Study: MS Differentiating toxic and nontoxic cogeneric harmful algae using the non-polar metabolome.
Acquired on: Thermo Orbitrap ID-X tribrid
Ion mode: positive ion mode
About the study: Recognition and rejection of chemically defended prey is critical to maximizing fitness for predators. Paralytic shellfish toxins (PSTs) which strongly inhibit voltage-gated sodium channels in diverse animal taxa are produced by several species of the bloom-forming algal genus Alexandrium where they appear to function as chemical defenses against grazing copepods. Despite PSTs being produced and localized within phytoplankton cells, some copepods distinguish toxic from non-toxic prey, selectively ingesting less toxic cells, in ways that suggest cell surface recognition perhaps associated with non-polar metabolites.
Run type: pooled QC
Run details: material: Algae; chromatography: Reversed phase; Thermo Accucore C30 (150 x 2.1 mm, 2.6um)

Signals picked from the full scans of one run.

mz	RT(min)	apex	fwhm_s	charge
880.540	2.68	6.7e5	5	1
524.452	2.68	5.9e5	3	-
368.425	2.69	4.5e6	4	1
766.583	2.69	2.0e6	3	1
780.541	2.69	6.1e5	2	-
976.650	2.69	5.9e5	3	1
828.599	2.70	4.1e6	4	1
748.536	2.70	1.4e6	3	1
660.484	2.70	1.3e6	7	1
593.442	2.70	1.1e6	4	1
538.145	2.70	1.1e6	3	-
654.494	2.70	1.0e6	6	1
724.557	2.70	9.8e5	4	-
611.452	2.70	8.2e5	3	-
578.409	2.70	8.0e5	3	-
561.415	2.70	7.4e5	2	-
690.473	2.70	7.0e5	6	-
655.489	2.70	6.0e5	4	-
799.592	2.70	5.9e5	7	-
869.648	2.70	5.7e5	3	-
792.541	2.71	4.5e6	3	1
656.510	2.71	3.4e6	3	1
583.415	2.71	3.4e6	4	1
698.557	2.71	2.1e6	3	1
712.572	2.71	1.6e6	3	1
770.557	2.71	7.5e5	4	1
654.515	2.71	7.2e5	4	-
820.573	2.71	6.3e5	2	1
736.515	2.71	5.6e5	3	-
416.373	2.72	2.8e6	3	1
436.342	2.72	2.7e6	3	1
393.298	2.72	2.0e6	5	1
730.583	2.72	1.9e6	3	1
478.389	2.72	1.4e6	3	1
866.635	2.72	1.0e6	3	1
800.604	2.72	9.3e5	3	1
492.405	2.72	7.8e5	3	-
582.407	2.72	5.8e5	4	-
633.434	2.73	3.3e6	4	1
413.266	2.73	3.1e6	3	1
540.499	2.73	7.9e5	9	-
279.159	2.73	6.5e5	5	-
713.439	2.73	6.4e5	4	1
625.425	2.73	6.2e5	4	1
665.439	2.73	6.1e5	6	-
610.489	2.73	5.8e5	3	-
423.383	2.73	5.6e5	3	-
765.603	2.74	4.7e6	2	1
760.647	2.74	4.1e6	3	1
708.416	2.74	1.9e6	3	1
746.596	2.74	1.8e6	3	-
722.431	2.74	1.4e6	3	1
715.455	2.74	1.3e6	3	1
741.640	2.74	1.1e6	3	-
759.651	2.74	1.1e6	2	-
764.606	2.74	1.1e6	3	-
402.339	2.74	1.0e6	2	-
388.342	2.74	1.0e6	10	-
359.316	2.74	9.5e5	3	-
714.552	2.74	7.0e5	3	1
697.444	2.74	6.1e5	4	1
381.298	2.75	3.2e6	2	1
643.293	2.75	1.8e6	3	-
621.311	2.75	1.7e6	3	1
647.450	2.75	1.6e6	3	1
666.369	2.75	1.5e6	3	1
739.606	2.75	1.0e6	3	1
864.656	2.75	8.6e5	4	1
777.455	2.75	8.1e5	2	1
396.347	2.75	6.9e5	3	-
772.500	2.76	3.4e6	4	1
710.499	2.76	3.4e6	6	-
732.541	2.76	1.4e6	3	1
904.524	2.76	5.8e5	4	1
1150.794	2.77	1.3e6	4	1
850.560	2.77	9.5e5	4	-
1717.047	2.77	6.9e5	3	-
680.531	2.77	5.8e5	6	-
760.500	2.78	1.2e6	3	1
696.484	2.78	8.5e5	3	1
758.556	2.78	6.8e5	3	-
331.227	2.78	3.5e6	3	1
767.474	2.78	2.0e6	3	1
854.578	2.78	2.0e6	4	1
711.503	2.78	1.7e6	7	-
848.625	2.78	8.1e5	3	1
880.688	2.78	6.9e5	4	-
1555.921	2.79	4.3e6	4	1
754.477	2.79	4.2e6	3	1
1741.050	2.79	2.8e6	3	1
642.494	2.79	1.8e6	6	1
694.504	2.79	1.6e6	8	1
977.593	2.79	1.6e6	3	-
956.682	2.79	1.6e6	3	1
868.594	2.79	1.6e6	3	1
810.496	2.79	1.3e6	4	1
173.448	2.79	1.1e6	3	-
811.511	2.79	9.5e5	4	-
979.539	2.79	8.1e5	6	1
805.565	2.79	7.1e5	3	-
662.499	2.79	6.5e5	5	-
886.537	2.79	6.3e5	5	1
1521.947	2.79	5.9e5	2	-
756.541	2.80	3.5e6	3	1
794.556	2.80	2.2e6	3	1
692.489	2.80	1.6e6	8	1
886.583	2.80	8.7e5	5	1
663.503	2.80	5.6e5	5	-
728.568	2.81	2.2e6	4	1
786.551	2.81	1.1e6	2	-
670.526	2.81	9.0e5	4	1
610.468	2.81	6.3e5	7	1
680.510	2.81	5.9e5	5	-
806.557	2.82	2.4e6	4	1
934.641	2.82	8.1e5	3	-
722.536	2.82	6.5e5	3	1
904.693	2.82	5.8e5	3	-
367.336	2.83	1.2e6	3	1
656.510	2.83	8.2e5	3	1
636.505	2.83	6.8e5	4	-
955.542	2.83	5.5e5	3	1
734.557	2.84	7.6e5	3	1
946.641	2.84	7.1e5	3	-
864.575	2.84	6.8e5	6	1
774.516	2.85	4.6e6	3	1
700.536	2.85	3.1e6	3	1
874.640	2.85	1.7e6	3	-
706.526	2.85	6.8e5	6	1
463.378	2.85	6.8e5	3	-
736.515	2.86	2.5e6	7	1
1004.630	2.86	2.1e6	5	1
869.654	2.86	1.4e6	3	-
904.724	2.86	1.0e6	4	1
574.468	2.86	8.3e5	4	-
623.536	2.86	7.7e5	3	1
770.557	2.86	6.3e5	6	-
940.651	2.86	6.2e5	3	1
793.477	2.87	3.0e6	6	1
333.242	2.87	2.9e6	4	1
866.672	2.87	2.5e6	4	1
750.552	2.87	1.5e6	4	1
868.651	2.87	1.5e6	4	-
856.593	2.87	1.5e6	4	1
784.573	2.87	1.3e6	7	1
173.449	2.87	9.3e5	6	-
1751.040	2.87	9.2e5	6	1
902.614	2.87	7.0e5	7	1
635.467	2.87	7.0e5	4	-
636.470	2.87	6.3e5	3	-
1559.952	2.88	4.6e6	4	1
712.515	2.88	2.8e6	6	1
688.536	2.88	2.6e6	4	1
769.489	2.88	1.4e6	4	1
340.357	2.88	1.4e6	4	1
173.448	2.88	1.1e6	6	-
983.574	2.88	9.9e5	7	1
1046.678	2.88	7.4e5	3	1
870.609	2.89	8.2e5	4	1
742.477	2.89	7.5e5	4	-
1568.053	2.89	6.1e5	4	1
744.541	2.89	3.1e6	4	1
850.560	2.89	2.2e6	4	-
1750.036	2.89	9.5e5	5	-
530.442	2.89	8.1e5	4	1
852.557	2.89	5.8e5	6	-
812.512	2.89	5.7e5	7	-
437.483	2.90	2.9e6	4	1
988.599	2.90	1.8e6	3	1
720.520	2.90	1.3e6	6	1
757.545	2.90	1.2e6	4	-
840.641	2.90	9.3e5	3	1
905.574	2.90	8.7e5	4	1
636.484	2.90	5.6e5	3	-
975.667	2.91	1.2e6	4	-
1000.599	2.91	8.9e5	3	1
830.578	2.91	7.9e5	4	1
776.568	2.91	6.8e5	3	-
824.523	2.91	5.5e5	4	-
780.493	2.92	3.5e6	4	1
612.483	2.92	1.7e6	3	1
880.651	2.92	1.5e6	3	1
804.264	2.92	1.2e6	4	1
696.520	2.92	1.1e6	4	-
354.409	2.92	1.1e6	4	1
851.563	2.92	9.8e5	6	-
740.546	2.92	6.8e5	6	1
681.368	2.92	5.9e5	4	-
718.504	2.92	5.8e5	3	-
958.698	2.93	1.3e6	7	1
640.515	2.93	7.9e5	4	-
717.470	2.93	5.8e5	3	1
772.572	2.94	1.7e6	4	1
416.373	2.94	6.7e5	6	-
875.636	2.95	1.4e6	4	1
506.441	2.95	6.3e5	3	1
796.615	2.96	2.4e6	3	1
391.366	2.96	1.2e6	3	1
414.442	2.96	1.1e6	3	1
759.661	2.96	1.0e6	6	1
413.421	2.96	8.2e5	3	-
442.473	2.96	5.7e5	4	-
437.435	2.96	5.5e5	5	1
846.609	2.97	2.7e6	4	1
871.620	2.97	1.5e6	3	1
710.578	2.97	8.1e5	3	1
793.487	2.98	2.4e6	3	1
720.541	2.98	1.4e6	5	1
767.486	2.98	1.1e6	4	1
624.520	2.98	5.5e5	6	1
790.562	2.99	1.5e6	6	-
1006.698	3.00	8.2e5	4	1
1228.705	3.00	6.8e5	5	1
1611.983	3.01	2.4e6	3	1
612.164	3.01	1.6e6	8	1
706.719	3.01	1.3e6	4	1
1163.881	3.01	1.2e6	3	1
732.541	3.01	1.0e6	4	1
882.609	3.01	9.3e5	3	1
696.520	3.01	6.5e5	2	-
801.553	3.01	4.4e6	3	1
752.567	3.01	3.3e6	3	1
746.536	3.01	2.8e6	4	1
771.588	3.01	2.6e6	3	1
633.451	3.01	2.1e6	3	1
791.565	3.01	9.8e5	6	-
621.473	3.01	9.4e5	6	1
896.625	3.01	9.2e5	3	1
1751.053	3.01	8.9e5	3	1
838.527	3.01	8.5e5	4	1
839.542	3.01	7.8e5	3	-
419.316	3.01	7.3e5	8	1
331.227	3.01	6.8e5	4	-
1651.021	3.01	6.2e5	2	1
670.526	3.01	6.2e5	4	-
1007.570	3.01	5.5e5	6	1
752.589	3.02	2.8e6	4	1
824.531	3.02	1.1e6	4	-
974.648	3.02	1.1e6	4	1
774.567	3.02	9.6e5	5	-
736.573	3.03	2.4e6	4	1
662.499	3.03	2.1e6	4	1
690.531	3.03	1.1e6	4	1
173.448	3.03	9.1e5	6	-
829.584	3.03	6.2e5	4	1
884.604	3.03	6.0e5	6	1
828.599	3.04	1.4e6	4	1
508.556	3.04	8.5e5	4	1
324.326	3.04	6.3e5	4	-
666.552	3.05	1.7e6	3	1
606.476	3.05	1.2e6	6	-
744.520	3.05	1.2e6	3	1
830.509	3.05	1.1e6	4	1
772.551	3.05	7.1e5	3	1
775.571	3.05	6.4e5	6	-
589.446	3.05	5.7e5	5	1
726.588	3.06	4.7e6	6	1
740.604	3.06	3.7e6	6	1
978.615	3.06	2.7e6	4	1
710.557	3.06	7.5e5	6	1
639.483	3.06	6.6e5	5	1
686.182	3.07	5.8e5	3	1
758.557	3.08	2.9e6	4	1
661.465	3.08	2.9e6	3	1
614.499	3.08	8.9e5	4	-
752.604	3.08	7.3e5	4	-
737.472	3.08	5.7e5	4	-
651.460	3.08	5.6e5	6	-
1066.652	3.09	3.3e6	3	1
868.570	3.09	1.2e6	3	1
675.676	3.09	1.0e6	3	1
793.486	3.09	9.5e5	4	1
742.583	3.09	9.2e5	4	-
751.491	3.09	6.1e5	5	1
338.342	3.10	2.5e6	3	1
682.526	3.10	1.1e6	7	-
882.667	3.10	5.8e5	5	1
724.534	3.11	4.1e6	4	1
708.562	3.11	2.7e6	3	1
646.504	3.11	9.0e5	10	-
938.672	3.11	8.2e5	7	1
796.572	3.11	7.8e5	4	-
784.513	3.12	9.2e5	3	-
1616.015	3.12	3.4e6	3	1
1439.022	3.12	2.5e6	3	1
635.467	3.12	1.8e6	4	1
760.573	3.12	1.6e6	4	1
333.242	3.12	9.9e5	4	-
698.500	3.12	8.9e5	4	1
884.625	3.12	8.9e5	3	1
898.640	3.12	6.8e5	4	-
740.546	3.12	6.8e5	5	-
670.468	3.13	1.8e6	4	1
622.525	3.13	1.7e6	4	1
784.573	3.13	5.9e5	9	1
826.546	3.14	1.7e6	4	1
958.571	3.15	7.0e5	3	-
1579.021	3.15	6.2e5	2	1
832.524	3.16	3.7e6	3	1
610.447	3.16	2.1e6	4	1
876.656	3.16	1.9e6	4	1
587.410	3.16	1.5e6	3	1
383.400	3.16	7.0e5	3	-
714.531	3.16	6.8e5	4	-
1028.631	3.16	6.7e5	4	1
832.593	3.17	2.8e6	5	1
605.420	3.17	1.8e6	4	1
730.583	3.17	9.1e5	3	1
616.515	3.17	8.4e5	4	1
843.502	3.17	7.8e5	3	1
841.579	3.17	6.8e5	7	-
598.447	3.17	6.8e5	4	1
1387.924	3.17	6.5e5	3	-
810.540	3.17	5.7e5	4	1
906.538	3.18	2.3e6	3	1
830.614	3.18	1.3e6	6	1
787.464	3.18	1.3e6	3	1
331.227	3.18	9.6e5	4	1
844.630	3.18	8.5e5	4	-
649.458	3.18	8.4e5	3	1
930.646	3.18	8.4e5	6	1
888.635	3.19	4.7e6	3	1
812.604	3.19	2.4e6	4	1
870.588	3.19	1.7e6	5	1
1231.815	3.19	6.6e5	3	1
799.553	3.19	6.6e5	3	-
478.389	3.19	6.5e5	6	-
664.536	3.20	2.4e6	3	1
818.578	3.20	2.2e6	2	1
670.504	3.20	1.1e6	6	1
638.499	3.20	8.8e5	3	1
976.664	3.20	6.6e5	3	1
814.583	3.21	2.5e6	3	1
878.282	3.21	1.8e6	2	1
738.515	3.21	1.2e6	4	1
642.473	3.21	1.2e6	8	1
611.467	3.21	8.0e5	4	1
1021.592	3.22	7.4e5	3	1
1116.668	3.22	7.4e5	4	1
729.571	3.22	7.0e5	7	-
856.558	3.24	1.7e6	4	1
762.588	3.24	9.0e5	3	-
865.321	3.24	6.7e5	3	-
879.978	3.24	6.2e5	4	-
620.492	3.25	3.1e6	3	1
578.499	3.25	2.7e6	3	1
728.567	3.25	1.7e6	4	-
838.619	3.25	1.4e6	4	1
1766.181	3.25	9.7e5	2	1
377.284	3.25	8.3e5	4	-
788.604	3.26	3.9e6	3	1
904.599	3.26	3.9e6	4	1
674.520	3.28	2.5e6	4	1
1667.153	3.28	7.9e5	3	-
746.557	3.29	3.9e6	4	1
600.484	3.29	2.2e6	4	1
1566.120	3.29	1.7e6	2	1
766.504	3.29	1.2e6	4	-
778.714	3.29	1.0e6	4	-
653.441	3.29	9.3e5	3	-
1850.657	3.29	7.2e5	7	-
779.729	3.29	6.4e5	4	-
716.546	3.29	5.7e5	4	-
1425.007	3.30	2.9e6	4	1
1596.104	3.30	1.1e6	2	-
612.462	3.30	9.3e5	4	-
699.503	3.30	8.3e5	6	-
1595.101	3.30	5.7e5	3	-
616.515	3.31	4.5e6	5	1
173.448	3.31	1.5e6	7	-
613.466	3.31	1.0e6	3	-
754.563	3.31	7.1e5	6	-
858.540	3.31	7.0e5	6	-
844.630	3.32	4.4e6	5	1
607.436	3.32	2.7e6	3	1
173.449	3.32	1.9e6	7	-
740.546	3.32	1.8e6	6	1
620.510	3.32	1.0e6	3	-
574.447	3.32	7.6e5	4	-
845.517	3.32	7.1e5	3	-
862.542	3.32	6.4e5	3	-
716.567	3.33	2.4e6	3	1
808.524	3.33	2.3e6	3	1
1400.982	3.33	1.8e6	3	1
698.499	3.33	1.8e6	5	-
589.425	3.33	1.4e6	4	-
333.242	3.33	8.6e5	4	-
755.566	3.33	7.7e5	2	-
878.570	3.34	3.6e6	3	1
686.182	3.34	3.3e6	4	1
640.515	3.34	2.3e6	4	-
740.531	3.34	2.0e6	3	1
636.520	3.34	1.1e6	3	1
465.514	3.34	9.9e5	7	1
804.599	3.34	7.8e5	3	-
636.462	3.34	7.7e5	3	-
835.543	3.34	6.5e5	3	-
629.418	3.34	3.4e6	3	1
736.513	3.34	1.6e6	4	1
817.602	3.34	8.0e5	4	-
816.562	3.35	2.5e6	4	1
